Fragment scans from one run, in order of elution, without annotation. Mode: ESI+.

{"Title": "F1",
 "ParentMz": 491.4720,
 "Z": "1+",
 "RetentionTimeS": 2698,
 "productMz": [365.139, 405.186, 445.268, 366.202, 227.064, 243.057, 271.078, 319.151, 446.282, 406.172, 337.144, 419.206, 320.146],
 "rel_int": [100, 43, 20, 18, 17, 15, 8, 8, 6, 5, 4, 4, 2]}

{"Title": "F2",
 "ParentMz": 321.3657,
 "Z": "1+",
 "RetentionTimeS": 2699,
 "productMz": [265.041, 266.079, 208.984, 233.032, 221.037],
 "rel_int": [100, 12, 11, 9, 3]}

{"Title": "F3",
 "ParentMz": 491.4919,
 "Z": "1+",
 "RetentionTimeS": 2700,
 "productMz": [365.142, 405.140, 445.261, 243.014, 227.041, 366.106, 406.119, 337.201, 271.099, 446.276, 391.195, 463.327, 338.118, 423.117, 317.180, 455.248, 420.196],
 "rel_int": [100, 25, 21, 15, 13, 13, 8, 5, 4, 4, 3, 3, 2, 2, 2, 2, 2]}

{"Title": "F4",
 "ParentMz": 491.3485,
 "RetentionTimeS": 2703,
 "productMz": [365.139, 445.290, 405.133, 227.040, 366.136, 243.087, 337.129, 319.101, 446.279, 406.241, 429.429, 390.931, 377.105, 347.117, 433.336, 271.079],
 "rel_int": [100, 25, 24, 12, 10, 10, 6, 6, 3, 3, 2, 2, 2, 2, 2, 2]}

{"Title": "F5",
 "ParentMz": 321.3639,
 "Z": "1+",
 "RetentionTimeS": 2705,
 "productMz": [265.053, 233.043, 266.100, 263.012, 209.047, 234.111, 221.038, 204.930],
 "rel_int": [100, 14, 10, 7, 5, 3, 3, 2]}

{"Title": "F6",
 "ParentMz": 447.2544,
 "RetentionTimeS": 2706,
 "productMz": [321.099, 322.114, 361.086, 365.773, 247.179, 401.278, 227.090, 231.026, 362.175, 293.117, 376.155, 275.211],
 "rel_int": [100, 16, 11, 5, 4, 4, 3, 3, 3, 2, 2, 2]}

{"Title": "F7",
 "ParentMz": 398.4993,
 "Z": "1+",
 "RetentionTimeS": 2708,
 "productMz": [268.036, 296.094, 240.037, 314.115, 369.205, 269.049, 266.961, 315.066, 285.086, 370.167, 265.992, 240.956, 251.056, 250.016, 297.161, 368.187, 223.242, 255.085],
 "rel_int": [100, 80, 80, 49, 46, 26, 11, 8, 7, 7, 6, 6, 5, 5, 4, 4, 3, 3]}

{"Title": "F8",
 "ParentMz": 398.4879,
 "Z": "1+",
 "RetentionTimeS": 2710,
 "productMz": [268.056, 296.128, 314.106, 240.049, 369.213, 269.017, 267.080, 297.110, 370.178, 222.103, 315.092, 240.992, 368.182, 269.234, 233.079, 252.055, 266.023, 250.016],
 "rel_int": [100, 71, 63, 50, 28, 27, 21, 16, 15, 14, 11, 8, 8, 7, 7, 4, 3, 3]}

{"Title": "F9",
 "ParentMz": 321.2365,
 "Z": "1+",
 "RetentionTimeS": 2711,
 "productMz": [265.046, 208.962, 233.004, 266.091, 236.023],
 "rel_int": [100, 14, 10, 9, 6]}

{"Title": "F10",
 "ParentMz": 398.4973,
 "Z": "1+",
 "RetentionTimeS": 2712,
 "productMz": [296.063, 314.138, 268.086, 240.044, 369.180, 233.052, 250.101, 267.136, 370.215, 241.051, 269.026, 250.929, 220.992, 223.086, 315.230, 314.933, 255.055, 285.081],
 "rel_int": [100, 80, 74, 47, 37, 22, 22, 20, 20, 18, 17, 10, 7, 6, 5, 5, 5, 4]}

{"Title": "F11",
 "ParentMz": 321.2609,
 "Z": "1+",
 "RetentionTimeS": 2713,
 "productMz": [265.058, 266.046, 208.999, 233.059, 221.023],
 "rel_int": [100, 12, 10, 9, 2]}

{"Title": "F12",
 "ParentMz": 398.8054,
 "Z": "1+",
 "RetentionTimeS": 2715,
 "productMz": [268.044, 240.071, 296.091, 369.200, 314.122, 297.087, 370.145, 269.098, 255.023, 241.045, 250.120, 267.092, 223.048, 227.066, 315.024, 286.180, 233.085, 252.054],
 "rel_int": [100, 78, 60, 54, 44, 21, 19, 16, 13, 12, 11, 11, 9, 7, 7, 6, 5, 4]}

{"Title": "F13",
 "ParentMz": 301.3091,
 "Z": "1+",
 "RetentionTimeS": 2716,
 "productMz": [245.149, 283.303],
 "rel_int": [100, 38]}

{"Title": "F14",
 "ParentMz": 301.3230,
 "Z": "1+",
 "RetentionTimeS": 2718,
 "productMz": [244.915, 241.992],
 "rel_int": [100, 27]}

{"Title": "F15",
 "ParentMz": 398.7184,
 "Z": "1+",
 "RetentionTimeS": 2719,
 "productMz": [268.057, 296.098, 314.111, 240.046, 369.167, 255.090, 227.091, 287.059, 269.059, 381.200, 267.021, 250.024, 241.023, 370.121, 266.061, 286.021, 251.968, 297.078],
 "rel_int": [100, 58, 53, 52, 44, 43, 21, 18, 13, 13, 12, 11, 11, 7, 6, 6, 6, 5]}

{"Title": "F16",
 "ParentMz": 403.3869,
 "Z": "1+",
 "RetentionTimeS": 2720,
 "productMz": [277.055, 332.242, 278.075, 343.117, 259.261, 313.179, 335.024, 249.085, 212.941, 237.086, 329.149, 287.148, 216.929, 290.022, 331.084, 211.023, 239.928, 344.335],
 "rel_int": [100, 21, 18, 15, 13, 12, 10, 9, 9, 9, 8, 8, 7, 5, 4, 4, 4, 4]}

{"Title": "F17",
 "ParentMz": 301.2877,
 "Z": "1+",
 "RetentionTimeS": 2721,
 "productMz": [245.017, 283.148, 282.209],
 "rel_int": [100, 12, 6]}

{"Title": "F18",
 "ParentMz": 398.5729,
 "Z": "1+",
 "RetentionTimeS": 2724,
 "productMz": [268.051, 296.121, 240.054, 227.076, 314.181, 255.031, 369.156, 269.090, 315.182, 241.044, 251.122, 256.077, 353.172, 375.742, 266.889, 287.023, 209.907, 271.211],
 "rel_int": [100, 61, 45, 41, 37, 34, 26, 22, 16, 11, 10, 10, 9, 8, 7, 7, 7, 6]}

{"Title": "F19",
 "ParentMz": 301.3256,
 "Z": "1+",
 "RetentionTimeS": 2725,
 "productMz": [245.050],
 "rel_int": [100]}

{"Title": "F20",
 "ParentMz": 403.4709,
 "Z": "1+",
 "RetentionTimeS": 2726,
 "productMz": [277.049, 317.177, 249.093, 329.179, 368.179, 365.180, 367.240, 375.242, 319.305, 247.117, 357.212, 357.742, 359.367, 276.042, 230.977, 269.189, 385.333, 345.109],
 "rel_int": [100, 18, 16, 13, 12, 11, 9, 8, 8, 7, 7, 7, 6, 6, 6, 6, 6, 5]}

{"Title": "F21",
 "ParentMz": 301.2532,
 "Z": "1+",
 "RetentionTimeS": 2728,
 "productMz": [245.116, 272.292],
 "rel_int": [100, 45]}

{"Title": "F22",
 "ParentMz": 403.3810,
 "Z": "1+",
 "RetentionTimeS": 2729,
 "productMz": [276.983, 273.094, 329.111, 273.960, 277.992, 249.036, 276.066, 385.273, 295.148, 216.960, 250.140, 386.333, 218.116, 366.238, 257.272, 362.260, 332.958, 200.959],
 "rel_int": [100, 30, 26, 22, 19, 16, 14, 9, 9, 8, 8, 6, 4, 4, 4, 4, 4, 3]}

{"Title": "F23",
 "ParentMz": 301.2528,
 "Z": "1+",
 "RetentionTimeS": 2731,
 "productMz": [245.070, 283.304, 282.179],
 "rel_int": [100, 55, 25]}

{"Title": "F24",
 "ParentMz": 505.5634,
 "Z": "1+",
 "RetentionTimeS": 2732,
 "productMz": [379.116, 419.190, 445.263, 380.163, 241.073, 257.080, 319.117, 420.215, 285.110, 446.371, 242.004, 407.180, 375.223, 379.420, 212.988, 445.488, 259.039],
 "rel_int": [100, 36, 24, 22, 18, 14, 7, 7, 5, 5, 3, 3, 3, 3, 2, 2, 2]}

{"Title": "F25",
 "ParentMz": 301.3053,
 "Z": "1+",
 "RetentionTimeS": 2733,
 "productMz": [298.930, 272.335, 245.085, 270.094],
 "rel_int": [100, 65, 54, 4]}

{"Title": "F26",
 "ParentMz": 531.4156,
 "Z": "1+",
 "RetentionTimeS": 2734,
 "productMz": [349.158, 513.393, 514.349, 359.247, 350.097, 495.421, 310.898, 487.229, 494.301, 319.294, 485.357, 317.262, 336.351, 315.055, 486.344, 209.167, 220.961, 496.245],
 "rel_int": [100, 76, 24, 19, 14, 6, 6, 5, 5, 5, 4, 4, 3, 3, 3, 3, 3, 3]}

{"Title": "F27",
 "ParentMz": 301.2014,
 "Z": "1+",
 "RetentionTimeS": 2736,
 "productMz": [270.135, 282.305, 267.147, 283.115],
 "rel_int": [100, 38, 18, 10]}

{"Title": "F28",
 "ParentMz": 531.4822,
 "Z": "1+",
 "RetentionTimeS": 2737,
 "productMz": [349.155, 513.354, 514.368, 350.169, 359.199, 475.257, 496.255, 319.256, 516.378, 494.406, 495.380, 331.217, 299.117, 514.095, 469.211, 405.148, 401.241, 360.105],
 "rel_int": [100, 69, 17, 14, 14, 6, 5, 5, 5, 4, 3, 3, 3, 3, 3, 3, 3, 3]}

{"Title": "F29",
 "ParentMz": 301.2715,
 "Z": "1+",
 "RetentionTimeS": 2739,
 "productMz": [202.040, 245.007, 270.117, 282.319, 230.052],
 "rel_int": [100, 43, 30, 27, 13]}

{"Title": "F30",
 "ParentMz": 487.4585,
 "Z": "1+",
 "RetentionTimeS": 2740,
 "productMz": [305.106, 469.335, 315.135, 470.342, 451.314, 306.139, 316.141, 441.271, 477.775, 217.055, 209.005, 477.148, 443.322, 232.055, 269.117, 419.086, 452.353, 376.262],
 "rel_int": [100, 34, 20, 9, 6, 6, 5, 5, 4, 3, 3, 3, 3, 3, 3, 3, 2, 2]}

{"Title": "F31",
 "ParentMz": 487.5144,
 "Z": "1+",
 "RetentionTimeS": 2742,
 "productMz": [305.110, 469.349, 315.154, 470.356, 306.188, 458.349, 430.131, 395.274, 477.869, 403.243, 445.247, 401.336, 303.105, 468.180, 413.149, 446.336, 443.330, 265.117],
 "rel_int": [100, 33, 18, 15, 12, 8, 6, 5, 4, 4, 3, 3, 3, 3, 3, 3, 3, 3]}

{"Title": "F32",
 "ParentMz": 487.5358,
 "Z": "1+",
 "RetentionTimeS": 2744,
 "productMz": [305.117, 469.363, 315.096, 470.403, 289.961, 301.211, 306.124, 325.117, 361.992, 449.149, 360.992, 291.148, 445.242, 442.367, 359.119, 333.086, 345.086, 387.117],
 "rel_int": [100, 18, 10, 10, 6, 5, 4, 4, 4, 4, 3, 3, 3, 3, 3, 3, 2, 2]}

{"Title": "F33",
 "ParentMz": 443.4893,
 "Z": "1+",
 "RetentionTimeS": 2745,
 "productMz": [261.097, 262.134, 271.086, 426.392, 425.327, 429.242, 360.024, 399.260, 272.961, 275.213, 273.189, 324.085, 424.368, 304.117, 385.253, 425.867, 408.272, 401.211],
 "rel_int": [100, 12, 12, 11, 10, 8, 7, 6, 5, 4, 4, 3, 3, 3, 2, 2, 2, 2]}

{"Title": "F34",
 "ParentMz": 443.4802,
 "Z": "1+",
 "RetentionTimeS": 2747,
 "productMz": [261.096, 272.121, 262.042, 271.131, 426.328, 425.352, 351.180, 369.124, 243.211, 369.334, 397.372, 372.273, 382.336, 314.960, 290.273, 330.961, 400.336, 300.085],
 "rel_int": [100, 15, 13, 12, 10, 8, 8, 7, 5, 5, 4, 4, 4, 4, 3, 3, 3, 3]}

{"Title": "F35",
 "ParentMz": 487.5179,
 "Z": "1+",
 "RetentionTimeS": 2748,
 "productMz": [305.110, 469.296, 470.355, 306.122, 315.112, 478.382, 442.344, 429.680, 269.086, 479.180, 329.211, 448.337, 339.180, 452.681, 430.169, 468.388, 468.055, 392.336],
 "rel_int": [100, 29, 13, 12, 8, 6, 6, 5, 4, 3, 3, 3, 3, 3, 3, 3, 2, 2]}

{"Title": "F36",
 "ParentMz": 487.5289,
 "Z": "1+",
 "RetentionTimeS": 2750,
 "productMz": [305.115, 469.251, 306.112, 315.156, 477.824, 478.273, 477.368, 210.086, 445.304, 458.336, 403.229, 469.438, 427.231, 399.321, 426.305, 265.210],
 "rel_int": [100, 11, 10, 8, 6, 5, 3, 3, 3, 3, 3, 2, 2, 2, 2, 2]}

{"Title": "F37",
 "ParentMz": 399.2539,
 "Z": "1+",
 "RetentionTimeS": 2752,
 "productMz": [296.078, 314.100, 240.110, 217.108, 268.041, 369.124, 266.021, 369.380, 333.086, 369.836, 297.110, 275.118, 207.960, 348.153, 331.024, 276.148, 316.273, 315.148],
 "rel_int": [100, 84, 72, 63, 54, 23, 16, 14, 13, 12, 12, 10, 9, 8, 8, 8, 8, 8]}

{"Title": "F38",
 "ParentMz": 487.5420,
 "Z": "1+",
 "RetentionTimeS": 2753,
 "productMz": [305.112, 469.344, 306.047, 359.093, 470.293, 315.150, 443.376, 291.194, 430.190, 395.242, 316.179, 441.400, 340.211, 345.148, 287.024, 283.023],
 "rel_int": [100, 28, 10, 9, 9, 7, 5, 5, 4, 4, 3, 3, 2, 2, 2, 2]}

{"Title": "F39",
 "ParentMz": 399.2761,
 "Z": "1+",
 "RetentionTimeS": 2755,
 "productMz": [296.102, 314.082, 268.066, 369.149, 240.051, 217.044, 269.092, 380.305, 297.160, 369.319, 315.199, 217.999, 316.117, 240.995, 311.248, 275.223, 276.086, 239.231],
 "rel_int": [100, 60, 59, 55, 41, 33, 25, 20, 18, 16, 15, 13, 11, 11, 11, 10, 10, 10]}

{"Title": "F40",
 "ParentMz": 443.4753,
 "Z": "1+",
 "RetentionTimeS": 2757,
 "productMz": [261.069, 426.349, 384.273, 397.081, 435.305, 249.066, 261.266, 262.086, 205.116, 407.212, 424.420, 425.212, 274.055, 375.305, 271.038, 396.242],
 "rel_int": [100, 13, 12, 11, 10, 7, 6, 6, 4, 4, 4, 4, 4, 3, 3, 2]}

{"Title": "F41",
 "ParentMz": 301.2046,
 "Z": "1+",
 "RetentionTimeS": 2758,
 "productMz": [242.211, 272.267, 243.111],
 "rel_int": [100, 9, 5]}

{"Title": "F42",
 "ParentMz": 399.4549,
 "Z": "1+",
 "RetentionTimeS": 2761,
 "productMz": [217.032, 297.086, 370.227, 311.228, 299.089, 341.244, 296.180, 227.095, 268.020, 240.992, 293.179, 312.993, 300.211, 269.173, 323.335, 348.335],
 "rel_int": [100, 42, 24, 19, 16, 10, 9, 8, 6, 5, 5, 4, 4, 3, 3, 3]}

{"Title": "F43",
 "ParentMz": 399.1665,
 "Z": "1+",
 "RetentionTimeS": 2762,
 "productMz": [296.143, 314.106, 369.155, 240.105, 268.038, 217.057, 299.165, 366.311, 241.107, 315.069, 380.279, 266.069, 381.156, 231.961, 258.148, 345.273, 284.898, 297.029],
 "rel_int": [100, 97, 67, 62, 60, 33, 25, 21, 19, 18, 17, 15, 14, 13, 12, 12, 12, 11]}

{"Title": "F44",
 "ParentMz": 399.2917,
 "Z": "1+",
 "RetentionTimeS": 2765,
 "productMz": [268.103, 314.143, 217.046, 240.057, 296.211, 369.205, 370.196, 315.077, 281.086, 310.242, 267.051, 366.260, 297.146, 299.114, 269.037, 256.961, 364.181, 222.211],
 "rel_int": [100, 93, 79, 78, 54, 34, 33, 27, 22, 20, 19, 18, 17, 16, 14, 13, 13, 12]}

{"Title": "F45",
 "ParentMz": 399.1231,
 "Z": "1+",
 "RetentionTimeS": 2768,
 "productMz": [296.130, 268.041, 314.115, 267.043, 240.057, 369.123, 370.196, 217.039, 250.047, 299.107, 269.051, 285.078, 381.367, 315.086, 286.138, 297.089, 351.273, 363.273],
 "rel_int": [100, 92, 63, 56, 44, 42, 38, 36, 28, 20, 17, 14, 13, 12, 12, 10, 10, 8]}

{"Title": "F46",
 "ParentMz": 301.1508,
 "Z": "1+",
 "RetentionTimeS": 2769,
 "productMz": [244.992, 224.085],
 "rel_int": [100, 36]}

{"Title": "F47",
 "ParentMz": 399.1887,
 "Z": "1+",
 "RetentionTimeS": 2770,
 "productMz": [296.083, 314.099, 268.045, 240.059, 217.094, 370.159, 250.066, 369.166, 241.072, 315.093, 299.119, 267.136, 275.154, 218.017, 297.017, 269.105, 348.211, 270.049],
 "rel_int": [100, 78, 78, 61, 52, 45, 41, 41, 40, 30, 27, 24, 17, 15, 14, 12, 12, 11]}

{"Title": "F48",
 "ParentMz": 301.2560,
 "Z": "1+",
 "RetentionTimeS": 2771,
 "productMz": [282.273, 283.336, 245.066, 272.150],
 "rel_int": [100, 77, 33, 27]}

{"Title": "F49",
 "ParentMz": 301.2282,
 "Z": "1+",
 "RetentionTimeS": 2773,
 "productMz": [246.017, 272.271, 244.938],
 "rel_int": [100, 67, 5]}

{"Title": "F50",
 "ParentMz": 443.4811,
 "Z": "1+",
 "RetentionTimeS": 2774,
 "productMz": [261.101, 397.211, 435.150, 426.309, 425.365, 359.086, 240.992, 217.023, 262.836, 399.149, 407.304, 396.274, 316.148, 288.098, 331.148, 425.117, 324.273, 223.117],
 "rel_int": [100, 12, 10, 9, 7, 5, 4, 4, 4, 4, 4, 3, 3, 3, 3, 3, 3, 2]}

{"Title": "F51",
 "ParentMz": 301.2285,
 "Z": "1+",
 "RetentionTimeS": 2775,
 "productMz": [245.009, 273.273, 230.273],
 "rel_int": [100, 85, 55]}

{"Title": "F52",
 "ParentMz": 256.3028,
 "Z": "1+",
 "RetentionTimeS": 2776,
 "productMz": [200.051],
 "rel_int": [100]}

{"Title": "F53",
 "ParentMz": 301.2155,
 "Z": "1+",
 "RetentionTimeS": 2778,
 "productMz": [245.085, 240.148, 272.430],
 "rel_int": [100, 68, 21]}

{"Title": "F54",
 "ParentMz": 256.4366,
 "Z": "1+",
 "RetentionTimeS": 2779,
 "productMz": [200.051, 214.179],
 "rel_int": [100, 62]}

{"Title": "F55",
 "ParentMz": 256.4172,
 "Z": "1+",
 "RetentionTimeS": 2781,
 "productMz": [220.149, 213.866],
 "rel_int": [100, 28]}

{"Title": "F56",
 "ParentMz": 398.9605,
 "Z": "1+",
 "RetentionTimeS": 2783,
 "productMz": [240.072, 296.064, 268.048, 369.199, 315.075, 314.084, 269.019, 216.979, 370.165, 381.235, 233.047, 241.060, 288.060, 299.080, 380.274, 314.248, 345.264, 285.141],
 "rel_int": [100, 98, 90, 75, 38, 36, 32, 25, 24, 21, 16, 13, 12, 11, 11, 10, 10, 10]}

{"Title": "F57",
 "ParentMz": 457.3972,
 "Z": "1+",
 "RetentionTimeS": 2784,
 "productMz": [313.100, 369.241, 271.117, 363.129, 288.044, 314.154, 411.314, 351.147, 441.203, 377.180, 398.023, 415.261, 399.258, 421.430, 419.270, 347.399, 368.155, 206.898],
 "rel_int": [100, 42, 26, 17, 15, 14, 11, 10, 9, 8, 6, 6, 6, 6, 5, 5, 5, 5]}

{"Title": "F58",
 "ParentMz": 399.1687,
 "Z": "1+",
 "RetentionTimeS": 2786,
 "productMz": [268.049, 296.076, 314.128, 240.061, 369.142, 269.073, 217.063, 297.289, 229.249, 380.275, 370.166, 272.083, 368.126, 277.262, 225.043, 232.999, 205.217, 295.149],
 "rel_int": [100, 78, 76, 49, 46, 26, 23, 19, 19, 16, 15, 14, 12, 11, 11, 10, 10, 10]}

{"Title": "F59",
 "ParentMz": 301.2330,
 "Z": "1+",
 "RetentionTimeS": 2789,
 "productMz": [245.066, 282.241, 283.142],
 "rel_int": [100, 36, 16]}

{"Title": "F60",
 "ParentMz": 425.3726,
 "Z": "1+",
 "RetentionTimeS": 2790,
 "productMz": [313.128, 314.129, 365.213],
 "rel_int": [100, 20, 14]}

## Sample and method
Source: Salinispora
Mass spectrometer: amaZon X
Preparation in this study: Crude extracts of Salinispora cultures analysed by LC-MS/MS in positive mode on an amaZon X ion-trap instrument.
Sample: material: crude extract of culture; method: positive mode, amaZon X ion trap
Study: Salinispora species from Brazil
Keywords: Salinispora, saliniketal
Accession: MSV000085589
